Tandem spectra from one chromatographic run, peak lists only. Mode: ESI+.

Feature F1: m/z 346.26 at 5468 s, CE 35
strong (>30%): 328.39 329.15
medium (5-30%): 112.87 123.05 135.24 137.21 147.04 151.12 151.97 158.98 166.98 179.29 181.01 223.37 251.48 253.38 266.99 269.13 275.63 279.39 305.54 315.27

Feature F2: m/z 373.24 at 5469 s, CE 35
strong (>30%): 355.15 357.09
medium (5-30%): 121.31 157.16 179.35 209.12 222.18 244.94 265.18 279.18 281.24 284.20 301.28 329.22 332.11
weak (<5%): 187.49 273.23 302.24 336.61 337.35 356.13 357.70

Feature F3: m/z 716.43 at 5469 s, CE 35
strong (>30%): 699.33
medium (5-30%): 367.52 373.13 375.02 567.27 635.72 681.19
weak (<5%): 228.99 251.23 309.25 338.97 383.56 403.35 417.00 463.34 485.50 548.94 593.03 595.52 602.19 641.81 656.22

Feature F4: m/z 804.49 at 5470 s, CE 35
strong (>30%): 683.14 787.30
medium (5-30%): 353.12 357.19 371.45 445.44 461.30 499.44 505.20 520.28 592.79 698.85 758.07
weak (<5%): 418.99 509.64 549.13 710.53 741.46 768.92

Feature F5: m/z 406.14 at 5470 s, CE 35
strong (>30%): 136.97 161.25 375.06 378.53 387.92 389.05 397.18
medium (5-30%): 130.93 152.03 155.08 163.21 223.13 263.44 266.37 270.86 274.13 292.22 313.13 342.61 344.26 356.12 384.38

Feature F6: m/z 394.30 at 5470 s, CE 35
strong (>30%): 219.19 281.68 323.06 353.39 376.12 377.53
medium (5-30%): 99.74 118.95 151.08 157.08 177.45 178.98 196.07 198.25 266.17 270.19 319.13 320.61 326.98 345.22 348.90 375.37

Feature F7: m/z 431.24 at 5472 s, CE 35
strong (>30%): 241.07 381.34 397.32 413.40
medium (5-30%): 170.34 179.15 185.26 195.01 230.83 235.13 255.22 263.26 275.09 284.97 309.02 311.19 315.35 360.88 370.36 388.99 395.01 412.45

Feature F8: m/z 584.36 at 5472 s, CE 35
strong (>30%): 567.27
medium (5-30%): 224.92 463.29
weak (<5%): 283.47 338.47 359.00 373.26 412.12 507.93 516.96 526.70 565.72

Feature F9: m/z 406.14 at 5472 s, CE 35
strong (>30%): 155.16 219.62 318.38 325.42 328.29 335.52 357.23 361.62 388.26
medium (5-30%): 154.18 185.37 188.14 216.94 220.88 251.51 258.97 268.24 289.19 296.67 352.09 353.47 356.47

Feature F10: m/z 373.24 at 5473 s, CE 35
strong (>30%): 355.27 357.19
medium (5-30%): 265.08 279.21 281.18 285.30 327.19 337.26 339.38 342.35 354.42 356.01
weak (<5%): 157.02 197.22 226.74 241.20 251.28 259.32 263.16 284.10 296.23 324.32

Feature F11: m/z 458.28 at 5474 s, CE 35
strong (>30%): 395.39 409.35 440.17 441.35
medium (5-30%): 161.10 217.11 231.74 283.05 293.40 304.28 313.63 314.86 370.55 373.08 379.71 391.48 398.40 407.05 422.93 426.02 426.88 431.87

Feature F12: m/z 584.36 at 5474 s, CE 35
strong (>30%): 567.21
medium (5-30%): 463.19
weak (<5%): 525.47 548.91 565.68

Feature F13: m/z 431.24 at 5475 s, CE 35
strong (>30%): 397.20 413.25
medium (5-30%): 247.21 249.37 268.20 269.33 273.17 287.18 293.42 297.06 301.16 303.24 311.14 312.69 321.43 329.26 334.59 342.83 345.02 359.32 382.89 395.43

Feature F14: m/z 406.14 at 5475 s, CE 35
strong (>30%): 146.25 166.84 287.13 307.27 345.57 356.98 387.36 389.31
medium (5-30%): 149.48 201.08 289.18 295.04 347.55 353.35 373.95 388.01

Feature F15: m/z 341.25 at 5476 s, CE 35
strong (>30%): 323.26
weak (<5%): 135.03 159.08 169.03 172.94 187.22 200.98 211.10 223.34 245.06 247.32 294.98 299.36 305.35 313.04 324.11

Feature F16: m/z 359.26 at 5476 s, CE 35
strong (>30%): 251.10 341.22
medium (5-30%): 265.29
weak (<5%): 135.12 165.16 185.05 187.23 199.22 227.03 233.30 245.22 247.17 251.72 255.46 299.45 301.38 309.96 313.06 315.16 323.48 342.26

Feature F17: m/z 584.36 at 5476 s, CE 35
strong (>30%): 567.17
medium (5-30%): 463.21
weak (<5%): 267.34 287.10 317.09 326.63 333.18 373.38 479.26 480.37 516.39 547.02 565.53

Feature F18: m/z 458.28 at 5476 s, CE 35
strong (>30%): 412.30 427.07 440.15 441.21
medium (5-30%): 210.08 246.31 275.52 281.35 313.35 331.11 360.04 366.09 366.88 381.26 402.52 409.22 413.44 415.41 417.26 422.11 423.40 444.03

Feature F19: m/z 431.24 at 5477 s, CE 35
strong (>30%): 309.30 321.10 385.44 397.26 412.52 413.38
medium (5-30%): 213.18 253.00 273.06 281.26 291.23 303.59 311.17 315.14 327.10 331.04 341.56 353.23 381.53 384.69 389.07 395.00

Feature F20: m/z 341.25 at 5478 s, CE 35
strong (>30%): 323.34
weak (<5%): 107.05 121.03 135.07 143.09 165.03 169.10 187.02 223.33 247.17 295.27 299.32 305.19 313.36

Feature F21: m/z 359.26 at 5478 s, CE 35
strong (>30%): 251.19 341.24
medium (5-30%): 233.17 265.16 315.16 318.24 323.39
weak (<5%): 121.24 123.25 135.04 150.91 186.89 191.07 204.83 239.31 246.93 252.98 282.19 302.57 321.05 341.85

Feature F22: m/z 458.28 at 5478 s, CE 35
strong (>30%): 440.06
medium (5-30%): 145.27 187.00 243.89 259.40 282.34 299.90 388.79 405.09 409.29 412.05 422.38 423.21 428.28 438.88 441.30

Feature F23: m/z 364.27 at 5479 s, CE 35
strong (>30%): 125.21 346.50 347.10
medium (5-30%): 161.29 164.99 203.05 242.69 310.16 311.07 322.76

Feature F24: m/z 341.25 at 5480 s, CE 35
strong (>30%): 323.31
medium (5-30%): 305.30
weak (<5%): 158.94 169.01 173.09 183.18 187.11 229.30 247.26 277.32 295.37

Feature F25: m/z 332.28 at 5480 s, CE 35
strong (>30%): 279.25 314.81
medium (5-30%): 121.06 122.11 130.99 135.38 150.95 159.35 183.16 187.20 209.08 226.85 228.99 240.16 241.33 268.70 281.27 296.90
weak (<5%): 199.15 313.49

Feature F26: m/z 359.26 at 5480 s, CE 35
strong (>30%): 251.22 341.29
medium (5-30%): 247.43 265.17 315.19
weak (<5%): 213.94 225.16 237.15 254.88 257.46 274.15 298.67 323.43

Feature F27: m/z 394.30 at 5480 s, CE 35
strong (>30%): 376.27 377.34
medium (5-30%): 159.18 167.02 170.01 175.29 281.77 327.39 378.47 379.81
weak (<5%): 183.04 249.94 335.42 341.20

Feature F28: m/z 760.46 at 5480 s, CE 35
strong (>30%): 743.13
medium (5-30%): 373.37 639.18 699.29
weak (<5%): 249.09 270.88 313.31 315.25 339.26 385.49 419.09 505.53 534.03 550.94 595.34 627.16 655.37 724.36 743.96

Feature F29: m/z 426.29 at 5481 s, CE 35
strong (>30%): 281.50 357.22 407.70 408.45 409.32
medium (5-30%): 134.33 179.02 183.08 218.11 261.61 265.21 305.19 334.39 339.39 341.17 364.54 374.95 377.03 390.43 391.05 395.28 411.35

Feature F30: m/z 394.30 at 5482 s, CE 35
strong (>30%): 183.15 208.02 213.12 222.03 243.15 336.28 350.28 358.79 377.26
medium (5-30%): 155.08 187.16 237.34 253.19 262.61 280.10 295.42 323.10 324.13 333.90 335.51 341.35 345.05

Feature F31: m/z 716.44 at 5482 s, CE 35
strong (>30%): 699.20
medium (5-30%): 307.14 417.25 489.50 523.09 567.07 576.83 595.37 680.21 697.87 698.56
weak (<5%): 372.01 479.36 529.31 582.95 662.90

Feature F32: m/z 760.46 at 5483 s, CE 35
strong (>30%): 743.37
medium (5-30%): 417.10 655.12 656.23 711.14
weak (<5%): 551.49 575.50 593.18 699.54

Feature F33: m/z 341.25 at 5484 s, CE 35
strong (>30%): 325.32
medium (5-30%): 149.16 307.25
weak (<5%): 137.24 145.01 150.81 158.91 160.90 175.23 183.69 185.34 247.20 249.13

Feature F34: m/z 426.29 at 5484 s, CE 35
strong (>30%): 391.01 397.98 408.33 409.31
medium (5-30%): 173.01 223.37 239.26 256.12 261.98 281.32 284.95 350.34 351.41 360.07 366.15 381.19 385.27 395.38
weak (<5%): 175.13 206.91 292.38 337.16

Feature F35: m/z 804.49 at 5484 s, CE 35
strong (>30%): 787.45
medium (5-30%): 225.29 357.27 373.25 518.25 540.19 638.96 683.30 725.35 737.95 785.68 786.85
weak (<5%): 353.39 397.61 463.38 637.10 681.36 699.72 743.17

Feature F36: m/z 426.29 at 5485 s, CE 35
strong (>30%): 408.06
medium (5-30%): 158.90 182.92 206.95 217.06 230.95 238.79 253.17 281.26 285.82 309.80 337.21 339.29 357.23 364.49 368.42 372.34 390.33 405.99 409.29
weak (<5%): 178.98 402.32

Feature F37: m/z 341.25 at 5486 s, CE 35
strong (>30%): 325.22
medium (5-30%): 151.25 301.32
weak (<5%): 118.80 137.06 160.28 161.22 169.06 171.04 189.36 201.02 203.13 207.39 225.04 233.02 247.31 249.41 261.16 287.16 297.23 307.13 315.26

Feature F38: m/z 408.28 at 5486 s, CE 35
strong (>30%): 140.02 265.41 286.54 319.23 341.25 350.10 355.23 359.21 367.32 372.52 373.26 376.81 390.46
medium (5-30%): 138.98 247.22 255.01 377.52 391.16

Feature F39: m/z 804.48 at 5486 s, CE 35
strong (>30%): 786.88 787.58
medium (5-30%): 339.35 353.33 417.11 483.28 642.40 683.42 708.60 743.70

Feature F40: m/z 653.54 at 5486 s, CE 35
strong (>30%): 635.57
medium (5-30%): 349.04 401.14
weak (<5%): 265.41 362.91 377.42 383.55 385.09 393.54 407.43 414.99 441.08 469.14 509.42 513.79 520.99 528.94 545.85 565.43 597.34 625.29 630.52

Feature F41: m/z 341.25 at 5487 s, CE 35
strong (>30%): 325.36
medium (5-30%): 249.31 301.15 324.72
weak (<5%): 109.05 131.08 137.29 151.10 152.70 155.30 185.09 216.39 238.15 242.76 247.28 255.09 296.53 307.27

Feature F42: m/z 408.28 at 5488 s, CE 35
strong (>30%): 341.26 359.21 373.20 390.26
medium (5-30%): 118.93 133.17 177.35 182.92 215.28 261.37 265.18 267.23 283.03 286.99 323.48 355.23 356.39 360.05 370.85 377.23 385.13 391.44

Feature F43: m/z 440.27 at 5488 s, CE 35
strong (>30%): 277.34 387.36 394.31 404.79 421.70 422.42 423.52
medium (5-30%): 155.06 172.90 177.44 187.18 235.06 257.01 299.83 309.34 322.67 326.24 362.74 381.32 386.39 404.09 405.43

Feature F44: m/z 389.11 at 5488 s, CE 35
strong (>30%): 297.07 370.41
medium (5-30%): 119.19 181.02 190.95 214.05 219.36 233.25 270.26 275.56 278.16 279.54 281.01 298.75 327.09 331.35 343.05 354.11 357.09 358.21 371.29 372.20

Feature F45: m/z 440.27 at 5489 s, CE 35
strong (>30%): 257.42 321.78 352.56 386.92 394.30 397.38 399.27 405.62 409.26 422.25 423.38
medium (5-30%): 161.21 172.97 229.36 267.94 275.03 316.45 331.45 368.91 385.97 404.58 425.28

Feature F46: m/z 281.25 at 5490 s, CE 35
strong (>30%): 239.22 245.19 263.15
medium (5-30%): 95.05 169.01 175.12 177.05 183.00 205.08 221.33 222.69 223.30 264.99 266.09
weak (<5%): 125.08 151.08 167.22 189.13 197.07 199.28 204.30 218.92

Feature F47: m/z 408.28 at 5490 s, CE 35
strong (>30%): 229.08 323.29 341.26 390.31 391.27
medium (5-30%): 143.12 168.89 181.27 194.03 223.22 245.59 281.25 310.36 337.40 343.01 356.95 359.21 362.37 372.63 373.25 377.14 389.35

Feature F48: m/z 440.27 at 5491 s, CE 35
strong (>30%): 173.05 197.22 346.58 386.77 389.10 393.96 408.45 421.92 423.56 424.92
medium (5-30%): 127.99 171.13 192.97 219.26 245.42 284.22 309.22 333.67 357.55 399.48 422.55 429.87

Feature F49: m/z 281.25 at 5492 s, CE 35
strong (>30%): 245.32 263.18
medium (5-30%): 95.04 147.00 163.08 169.05 182.99 205.12 218.88 221.04 223.13 239.26 265.24
weak (<5%): 98.94 106.95 149.16 189.17 202.83 225.03 235.03 249.21 250.26

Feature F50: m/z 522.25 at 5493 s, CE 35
strong (>30%): 505.17
medium (5-30%): 296.82 345.53 415.81 480.54
weak (<5%): 367.21 382.21

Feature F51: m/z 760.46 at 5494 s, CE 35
strong (>30%): 313.18 320.28 743.13
medium (5-30%): 371.34

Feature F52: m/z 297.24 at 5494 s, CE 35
strong (>30%): 280.14
medium (5-30%): 95.96 96.82 126.75 139.14 153.32 183.14 197.01 198.13 238.35 239.15 254.39 257.22 262.39 281.39
weak (<5%): 150.42 212.20

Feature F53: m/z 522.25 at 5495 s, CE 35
strong (>30%): 504.99
weak (<5%): 229.36 251.81 383.37 384.78 399.10 405.31 433.67 450.05 468.24 473.30 491.00

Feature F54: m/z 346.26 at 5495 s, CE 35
strong (>30%): 136.71 197.31 241.33 253.85 328.29
medium (5-30%): 139.13 189.04 215.18 243.27 330.78

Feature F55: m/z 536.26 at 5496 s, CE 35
strong (>30%): 505.18
medium (5-30%): 264.92 398.82 427.20 473.53 501.52 518.63
weak (<5%): 210.92 241.34 244.97 248.97 275.53 295.39 447.34 475.67 476.94 487.04 500.46 519.86

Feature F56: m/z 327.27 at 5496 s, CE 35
strong (>30%): 310.16
medium (5-30%): 214.25 228.16 250.26 279.18 293.38 296.84 297.45 311.18
weak (<5%): 115.75 118.91 129.15 144.10 156.04 184.13 200.02 212.13 233.23 240.44 255.33 271.79 300.23

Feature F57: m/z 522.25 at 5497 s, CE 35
strong (>30%): 505.09
medium (5-30%): 473.30 503.63
weak (<5%): 178.61 313.12 314.92 323.38 385.22 432.18 434.66 476.41 487.35

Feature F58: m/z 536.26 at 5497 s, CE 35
strong (>30%): 505.19
medium (5-30%): 183.32 235.41 369.38 399.29 487.25 518.79 520.14
weak (<5%): 245.33 249.45 379.43

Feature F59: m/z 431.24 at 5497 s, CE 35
strong (>30%): 199.24 308.62 345.38 353.48 397.43 413.08 423.46
medium (5-30%): 196.13 209.18 277.12 303.10 309.54 315.20 319.65 321.54 354.50 361.18 372.18 385.08 396.53 414.06 431.05

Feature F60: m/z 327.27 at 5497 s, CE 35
strong (>30%): 297.22 310.33
medium (5-30%): 162.05 228.14 249.09 250.30 253.09 279.07 292.44 311.04
weak (<5%): 143.94 144.99 171.07 179.93 182.89 194.79 213.77 227.01 259.06 282.41 286.99 300.18

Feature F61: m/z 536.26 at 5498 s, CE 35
strong (>30%): 505.15
medium (5-30%): 369.45
weak (<5%): 227.03 245.34 262.92 265.31 320.42 345.23 375.22 383.27 384.75 399.24 472.10 481.23 486.93 489.14 492.07 495.41 500.00 501.57 517.50

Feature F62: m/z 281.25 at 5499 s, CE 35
strong (>30%): 247.32 265.10
medium (5-30%): 94.97 134.95 149.16 213.25 225.16 239.04
weak (<5%): 98.74 100.89 106.30 107.07 115.00 121.21 128.91 138.98 143.01 164.84 191.22 209.28 229.40 236.61

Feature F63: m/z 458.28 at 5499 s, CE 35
strong (>30%): 206.43 439.21 441.12
medium (5-30%): 135.07 147.03 259.42 313.09 323.26 381.42 395.10 404.89 412.40 416.57 417.20 427.15 439.88

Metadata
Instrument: LTQ-FT (Thermo Fisher Scientific)
Sample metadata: a blank or control run
Data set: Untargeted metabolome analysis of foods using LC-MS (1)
